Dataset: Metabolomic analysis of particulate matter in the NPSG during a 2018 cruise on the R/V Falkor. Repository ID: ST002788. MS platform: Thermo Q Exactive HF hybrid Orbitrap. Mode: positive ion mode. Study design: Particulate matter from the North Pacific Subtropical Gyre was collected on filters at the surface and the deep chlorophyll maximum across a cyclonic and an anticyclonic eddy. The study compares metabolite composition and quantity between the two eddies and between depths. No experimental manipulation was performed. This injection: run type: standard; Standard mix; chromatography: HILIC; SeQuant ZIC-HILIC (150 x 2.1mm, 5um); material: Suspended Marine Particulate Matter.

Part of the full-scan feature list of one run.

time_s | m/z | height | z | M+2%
563 | 236.926 | 1.7e5 | - | -
563 | 234.929 | 1.4e5 | - | -
563 | 151.042 | 1.3e5 | - | -
563 | 268.911 | 7.5e4 | - | -
563 | 157.939 | 6.2e4 | - | -
563 | 254.937 | 5.4e4 | - | -
563 | 718.021 | 5.2e4 | - | -
563 | 243.123 | 4.3e4 | - | -
563 | 246.906 | 4.1e4 | - | -
563 | 230.047 | 3.9e4 | - | -
564 | 165.058 | 1.7e5 | - | -
564 | 272.134 | 1.4e5 | - | -
564 | 248.903 | 7.1e4 | - | -
564 | 269.924 | 5.1e4 | - | -
564 | 176.092 | 5.1e4 | - | -
564 | 275.909 | 4.3e4 | - | -
565 | 144.113 | 5.4e4 | - | -
565 | 255.107 | 7.8e4 | - | -
565 | 202.041 | 4.5e4 | - | -
566 | 132.984 | 4.0e4 | - | -
567 | 91.543 | 6.7e4 | - | -
567 | 130.980 | 6.2e4 | - | -
568 | 75.100 | 3.9e4 | - | -
569 | 499.057 | 2.1e5 | - | -
569 | 168.954 | 2.0e5 | - | -
569 | 263.932 | 1.5e5 | 1 | -
569 | 266.914 | 1.1e5 | - | -
569 | 550.063 | 8.8e4 | - | -
569 | 279.903 | 7.8e4 | - | -
569 | 156.033 | 7.2e4 | - | -
569 | 662.061 | 7.1e4 | - | -
569 | 254.901 | 6.0e4 | - | -
569 | 305.900 | 6.0e4 | - | -
569 | 397.045 | 4.7e4 | - | -
569 | 150.091 | 4.7e4 | - | -
569 | 250.900 | 4.6e4 | - | -
569 | 157.978 | 4.4e4 | - | -
569 | 274.274 | 4.2e4 | - | -
569 | 397.826 | 4.1e4 | - | -
570 | 553.059 | 2.0e5 | - | -
570 | 170.010 | 2.0e5 | - | -
570 | 252.904 | 1.5e5 | - | -
570 | 209.981 | 1.5e5 | - | -
570 | 195.076 | 1.4e5 | - | -
570 | 181.037 | 1.4e5 | - | -
570 | 385.849 | 1.4e5 | 1 | -
570 | 279.950 | 1.2e5 | - | -
570 | 200.962 | 1.2e5 | - | -
570 | 117.955 | 1.1e5 | - | -
570 | 185.981 | 1.1e5 | - | -
570 | 258.127 | 1.0e5 | - | -
570 | 423.563 | 9.3e4 | 2 | -
570 | 182.970 | 8.9e4 | - | -
570 | 658.067 | 7.1e4 | - | -
570 | 232.044 | 6.7e4 | - | -
570 | 289.041 | 5.8e4 | - | -
570 | 147.113 | 5.3e4 | - | -
570 | 252.940 | 4.6e4 | - | -
570 | 251.956 | 3.9e4 | - | -
571 | 721.056 | 2.4e5 | - | -
571 | 174.988 | 2.1e5 | - | -
571 | 552.060 | 2.0e5 | - | -
571 | 287.044 | 1.8e5 | - | -
571 | 395.048 | 1.4e5 | - | -
571 | 450.048 | 1.1e5 | - | -
571 | 660.064 | 9.1e4 | - | -
571 | 221.957 | 7.3e4 | - | -
571 | 88.064 | 6.6e4 | - | -
571 | 230.047 | 5.2e4 | - | -
571 | 241.930 | 4.9e4 | - | -
571 | 169.072 | 4.7e4 | - | -
571 | 395.829 | 3.9e4 | - | -
572 | 391.053 | 2.5e5 | - | -
572 | 288.933 | 2.4e5 | - | -
572 | 393.050 | 2.4e5 | - | -
572 | 183.984 | 2.4e5 | - | -
572 | 265.930 | 2.3e5 | 1 | 67
572 | 181.986 | 2.3e5 | - | -
572 | 554.057 | 1.8e5 | 1 | 54
572 | 283.050 | 1.7e5 | - | -
572 | 551.062 | 1.6e5 | - | -
572 | 383.852 | 1.4e5 | - | -
572 | 170.958 | 1.4e5 | - | -
572 | 174.995 | 1.3e5 | - | -
572 | 219.960 | 1.2e5 | - | -
572 | 344.041 | 1.0e5 | - | -
572 | 264.917 | 8.4e4 | - | -
572 | 339.048 | 7.3e4 | - | -
572 | 607.060 | 7.2e4 | - | -
572 | 605.063 | 7.1e4 | - | -
572 | 313.883 | 7.1e4 | - | -
572 | 723.052 | 6.4e4 | - | -
572 | 445.055 | 6.1e4 | - | -
572 | 253.953 | 5.1e4 | - | -
572 | 656.069 | 5.1e4 | - | -
572 | 295.920 | 5.0e4 | - | -
572 | 102.055 | 4.6e4 | - | -
573 | 149.027 | 2.6e5 | - | -
573 | 497.060 | 1.8e5 | - | -
573 | 501.054 | 1.4e5 | - | -
573 | 442.060 | 1.3e5 | - | -
573 | 389.056 | 1.2e5 | - | -
573 | 718.059 | 1.1e5 | - | -
573 | 184.968 | 9.1e4 | - | -
573 | 277.906 | 8.5e4 | - | -
573 | 115.123 | 7.5e4 | - | -
573 | 200.002 | 6.1e4 | - | -
573 | 236.987 | 5.6e4 | - | -
573 | 276.957 | 4.6e4 | - | -
574 | 200.007 | 2.6e5 | - | -
574 | 116.118 | 1.8e5 | - | -
574 | 172.007 | 1.5e5 | - | -
574 | 301.906 | 1.5e5 | - | -
574 | 211.984 | 1.5e5 | - | -
574 | 229.049 | 1.1e5 | - | -
574 | 503.051 | 7.7e4 | - | -
574 | 115.060 | 4.4e4 | - | -
574 | 235.930 | 3.8e4 | - | -
575 | 209.987 | 1.9e5 | - | -
575 | 303.903 | 1.0e5 | - | -
575 | 387.846 | 8.2e4 | - | -
575 | 299.909 | 7.8e4 | - | -
575 | 296.882 | 6.8e4 | - | -
575 | 381.855 | 6.7e4 | - | -
575 | 315.880 | 6.6e4 | - | -
575 | 720.056 | 5.1e4 | - | -
575 | 158.975 | 4.8e4 | - | -
575 | 174.004 | 4.1e4 | - | -
575 | 88.022 | 4.0e4 | - | -
576 | 128.983 | 7.7e4 | - | -
576 | 408.100 | 4.1e4 | - | -
577 | 266.160 | 2.3e5 | - | -
577 | 136.062 | 1.6e5 | - | -
577 | 302.907 | 3.9e4 | - | -
577 | 163.079 | 1.0e5 | - | -
577 | 238.924 | 8.4e4 | - | -
577 | 387.136 | 6.3e4 | - | -
577 | 294.925 | 6.2e4 | - | -
577 | 96.045 | 6.0e4 | - | -
577 | 158.154 | 4.4e4 | - | -
577 | 202.180 | 3.9e4 | - | -
578 | 168.961 | 1.8e5 | - | -
578 | 198.965 | 1.3e5 | - | -
578 | 250.907 | 1.2e5 | - | -
578 | 72.081 | 1.1e5 | - | -
578 | 384.853 | 5.7e4 | - | -
578 | 199.014 | 5.3e4 | - | -
578 | 281.057 | 5.2e4 | - | -
578 | 295.928 | 5.1e4 | - | -
579 | 277.953 | 2.6e5 | - | -
579 | 275.956 | 2.1e5 | - | -
579 | 407.098 | 1.4e5 | - | -
579 | 126.055 | 6.3e4 | - | -
580 | 158.118 | 6.0e4 | - | -
580 | 136.087 | 4.5e4 | - | -
580 | 230.139 | 4.0e4 | - | -
581 | 185.031 | 2.2e5 | - | -
581 | 292.888 | 7.0e4 | - | -
581 | 238.033 | 6.4e4 | - | -
582 | 136.022 | 4.3e4 | - | -
583 | 279.059 | 8.9e4 | - | -
583 | 353.909 | 5.5e4 | - | -
583 | 234.938 | 5.5e4 | - | -
583 | 169.134 | 4.8e4 | - | -
583 | 237.927 | 4.3e4 | - | -
583 | 118.123 | 4.1e4 | - | -
584 | 256.988 | 2.3e5 | - | -
584 | 261.984 | 1.4e5 | - | -
584 | 276.950 | 1.0e5 | - | -
584 | 262.950 | 9.3e4 | - | -
584 | 294.917 | 6.4e4 | - | -
584 | 278.954 | 5.1e4 | - | -
584 | 202.041 | 5.0e4 | - | -
584 | 238.968 | 4.1e4 | - | -
584 | 274.274 | 4.1e4 | - | -
584 | 257.139 | 4.0e4 | - | -
585 | 220.118 | 1.9e5 | - | -
585 | 134.081 | 1.4e5 | - | -
585 | 234.974 | 1.3e5 | - | -
585 | 220.957 | 1.1e5 | - | -
585 | 274.954 | 1.0e5 | - | -
585 | 824.148 | 1.0e5 | - | -
585 | 84.045 | 6.7e4 | - | -
585 | 85.077 | 5.8e4 | - | -
585 | 242.003 | 5.0e4 | - | -
585 | 157.170 | 4.4e4 | - | -
585 | 247.166 | 3.9e4 | - | -
586 | 241.025 | 1.2e5 | - | -
586 | 260.988 | 1.0e5 | - | -
586 | 232.941 | 9.0e4 | - | -
586 | 243.022 | 6.4e4 | - | -
586 | 317.134 | 5.9e4 | - | -
586 | 107.017 | 5.1e4 | - | -
586 | 202.108 | 5.0e4 | - | -
586 | 195.102 | 4.5e4 | - | -
586 | 218.139 | 4.5e4 | - | -
587 | 163.012 | 5.6e4 | - | -
588 | 145.001 | 1.9e5 | - | -
588 | 117.991 | 1.9e5 | - | -
588 | 217.008 | 1.7e5 | - | -
588 | 258.984 | 1.3e5 | - | -
588 | 114.055 | 1.2e5 | - | -
588 | 288.974 | 7.5e4 | - | -
588 | 243.988 | 6.8e4 | - | -
588 | 139.972 | 5.3e4 | - | -
589 | 189.123 | 9.3e4 | - | -
589 | 144.007 | 6.7e4 | - | -
589 | 255.159 | 4.9e4 | - | -
590 | 247.058 | 1.8e5 | - | -
591 | 242.987 | 2.3e5 | - | -
591 | 214.975 | 2.2e5 | - | -
591 | 157.970 | 1.8e5 | - | -
591 | 244.984 | 1.6e5 | - | -
591 | 202.992 | 1.5e5 | - | -
591 | 201.995 | 1.5e5 | - | -
591 | 286.977 | 1.4e5 | - | -
591 | 219.005 | 1.3e5 | - | -
591 | 216.972 | 1.2e5 | - | -
591 | 175.981 | 1.0e5 | - | -
591 | 242.052 | 9.3e4 | - | -
591 | 244.018 | 5.6e4 | - | -
591 | 310.310 | 4.8e4 | - | -
591 | 257.102 | 4.6e4 | - | -
591 | 149.082 | 4.1e4 | - | -
592 | 175.091 | 1.1e5 | - | -
593 | 144.066 | 1.3e5 | - | -
593 | 185.081 | 7.8e4 | - | -
593 | 182.067 | 4.7e4 | - | -
593 | 136.022 | 4.6e4 | - | -
593 | 111.067 | 4.6e4 | - | -
593 | 97.040 | 4.4e4 | - | -
594 | 191.074 | 2.7e5 | - | -
594 | 181.086 | 8.1e4 | - | -
594 | 114.103 | 5.6e4 | - | -
595 | 146.081 | 1.3e5 | - | -
595 | 322.186 | 8.5e4 | - | -
595 | 60.058 | 5.6e4 | - | -
596 | 98.060 | 1.4e5 | - | -
596 | 74.531 | 5.8e4 | - | -
596 | 332.207 | 4.4e4 | - | -
596 | 83.039 | 3.9e4 | - | -
596 | 175.108 | 1.1e5 | - | -
596 | 60.082 | 7.3e4 | - | -
596 | 218.139 | 7.1e4 | - | -
596 | 106.112 | 6.6e4 | - | -
596 | 160.097 | 6.2e4 | - | -
596 | 227.306 | 6.1e4 | - | -
596 | 112.051 | 5.2e4 | - | -
596 | 172.116 | 5.2e4 | - | -
596 | 186.113 | 4.8e4 | - | -
596 | 123.965 | 4.5e4 | - | -
597 | 165.051 | 2.7e5 | - | -
597 | 247.129 | 8.7e4 | - | -
597 | 126.103 | 8.6e4 | - | -
597 | 260.150 | 6.4e4 | - | -
597 | 183.160 | 5.7e4 | - | -
597 | 255.123 | 5.2e4 | - | -
597 | 148.097 | 4.3e4 | - | -
597 | 129.091 | 4.0e4 | - | -
598 | 278.141 | 9.7e4 | - | -
598 | 264.144 | 8.1e4 | - | -
598 | 378.212 | 7.8e4 | - | -
598 | 289.984 | 7.0e4 | - | -
598 | 209.117 | 6.5e4 | - | -
598 | 455.962 | 6.5e4 | - | -
598 | 229.144 | 6.5e4 | - | -
598 | 543.942 | 6.3e4 | - | -
598 | 327.001 | 6.2e4 | - | -
598 | 354.940 | 6.1e4 | - | -
598 | 169.122 | 6.1e4 | - | -
598 | 376.233 | 5.3e4 | - | -
598 | 136.087 | 5.1e4 | - | -
598 | 203.036 | 4.2e4 | - | -
599 | 356.118 | 1.4e5 | - | -
599 | 336.202 | 1.4e5 | - | -
599 | 411.989 | 1.2e5 | - | -
599 | 109.076 | 9.9e4 | - | -
599 | 195.102 | 7.9e4 | - | -
599 | 274.165 | 7.3e4 | - | -
599 | 179.037 | 6.7e4 | - | -
599 | 237.911 | 6.3e4 | - | -
599 | 276.181 | 6.2e4 | - | -
599 | 285.974 | 5.6e4 | - | -
599 | 193.064 | 5.5e4 | - | -
599 | 169.050 | 5.0e4 | - | -
599 | 197.154 | 4.9e4 | - | -
599 | 237.149 | 4.5e4 | - | -
599 | 274.274 | 4.2e4 | - | -
599 | 355.121 | 4.1e4 | - | -
599 | 167.154 | 4.0e4 | - | -
600 | 157.028 | 7.3e4 | - | -
600 | 254.999 | 5.9e4 | - | -
600 | 241.155 | 5.3e4 | - | -
600 | 81.070 | 5.3e4 | - | -
600 | 112.087 | 5.2e4 | - | -
600 | 187.144 | 4.9e4 | - | -
601 | 135.081 | 6.2e4 | - | -
601 | 223.097 | 4.9e4 | - | -
601 | 269.138 | 4.9e4 | - | -
601 | 65.012 | 4.2e4 | - | -
602 | 380.228 | 8.4e4 | - | -
602 | 93.041 | 5.5e4 | - | -
602 | 156.102 | 5.4e4 | - | -
602 | 166.086 | 4.7e4 | - | -
603 | 105.104 | 1.3e5 | - | -
603 | 292.175 | 1.0e5 | - | -
603 | 183.061 | 9.4e4 | - | -
603 | 416.978 | 8.4e4 | - | -
603 | 280.002 | 7.9e4 | - | -
603 | 187.097 | 7.3e4 | - | -
603 | 95.049 | 7.2e4 | - | -
603 | 480.940 | 6.1e4 | - | -
603 | 232.154 | 6.1e4 | - | -
603 | 215.164 | 5.9e4 | - | -
603 | 170.089 | 5.8e4 | - | -
603 | 101.071 | 5.0e4 | - | -
604 | 60.064 | 1.8e5 | - | -
604 | 60.058 | 6.0e4 | - | -
604 | 413.987 | 5.9e4 | - | -
604 | 136.022 | 4.2e4 | - | -
604 | 498.951 | 1.3e5 | - | -
604 | 427.540 | 1.0e5 | 2 | -
604 | 392.228 | 5.7e4 | - | -
604 | 128.071 | 5.5e4 | - | -
604 | 241.107 | 5.3e4 | - | -
604 | 320.170 | 4.9e4 | - | -
604 | 226.180 | 4.7e4 | - | -
604 | 224.088 | 4.4e4 | - | -
604 | 206.102 | 4.4e4 | - | -
605 | 102.055 | 2.3e5 | - | -
605 | 290.160 | 1.1e5 | - | -
605 | 188.092 | 6.3e4 | - | -
605 | 154.086 | 5.4e4 | - | -
605 | 130.967 | 5.3e4 | - | -
605 | 113.071 | 5.2e4 | - | -
605 | 225.038 | 5.0e4 | - | -
605 | 267.159 | 4.6e4 | - | -
606 | 185.026 | 2.2e5 | - | -
606 | 180.062 | 1.2e5 | - | -
606 | 834.102 | 6.5e4 | - | -
606 | 153.074 | 4.3e4 | - | -
606 | 202.108 | 4.1e4 | - | -
607 | 239.128 | 6.2e4 | - | -
607 | 163.076 | 4.9e4 | - | -
607 | 292.139 | 4.7e4 | - | -
607 | 161.096 | 4.5e4 | - | -
608 | 437.997 | 2.7e5 | - | -
608 | 99.045 | 2.5e5 | - | -
608 | 227.306 | 8.4e4 | - | -
608 | 812.135 | 7.5e4 | - | -
608 | 137.056 | 7.4e4 | - | -
608 | 152.082 | 6.0e4 | - | -
608 | 185.117 | 5.6e4 | - | -
608 | 628.908 | 4.8e4 | - | -
609 | 270.011 | 2.7e5 | - | -
609 | 158.081 | 1.7e5 | - | -
609 | 417.056 | 1.6e5 | - | -
609 | 246.110 | 1.5e5 | - | -
609 | 207.073 | 1.1e5 | - | -
609 | 310.988 | 8.0e4 | - | -
609 | 304.175 | 7.8e4 | - | -
609 | 370.991 | 7.3e4 | - | -
609 | 179.997 | 6.7e4 | - | -
609 | 191.103 | 6.7e4 | - | -
609 | 315.104 | 6.7e4 | - | -
609 | 169.122 | 6.2e4 | - | -
609 | 119.090 | 5.9e4 | - | -
609 | 395.008 | 4.9e4 | - | -
609 | 147.113 | 4.5e4 | - | -
610 | 180.073 | 2.3e5 | - | -
610 | 414.980 | 1.7e5 | - | -
610 | 240.998 | 1.5e5 | - | -
610 | 239.985 | 9.7e4 | - | -
610 | 241.143 | 8.1e4 | - | -
610 | 105.070 | 7.7e4 | - | -
610 | 243.123 | 7.5e4 | - | -
610 | 167.061 | 6.5e4 | - | -
610 | 74.033 | 6.3e4 | - | -
610 | 211.097 | 6.2e4 | - | -
610 | 118.123 | 5.9e4 | - | -
610 | 324.202 | 5.6e4 | - | -
611 | 192.087 | 1.3e5 | - | -
611 | 542.940 | 9.1e4 | - | -
611 | 259.008 | 7.5e4 | - | -
611 | 309.992 | 7.2e4 | - | -
611 | 123.394 | 7.1e4 | - | -
611 | 74.531 | 6.5e4 | - | -
611 | 60.058 | 5.9e4 | - | -
611 | 274.274 | 5.2e4 | - | -
611 | 271.974 | 4.9e4 | - | -
611 | 350.217 | 4.5e4 | - | -
612 | 832.102 | 2.0e5 | 1 | -
612 | 811.135 | 9.4e4 | - | -
612 | 132.470 | 8.1e4 | - | -
612 | 131.686 | 8.1e4 | - | -
612 | 225.112 | 6.8e4 | - | -
612 | 544.939 | 6.8e4 | - | -
612 | 246.170 | 6.8e4 | - | -
612 | 308.170 | 6.4e4 | - | -
612 | 158.154 | 6.0e4 | - | -
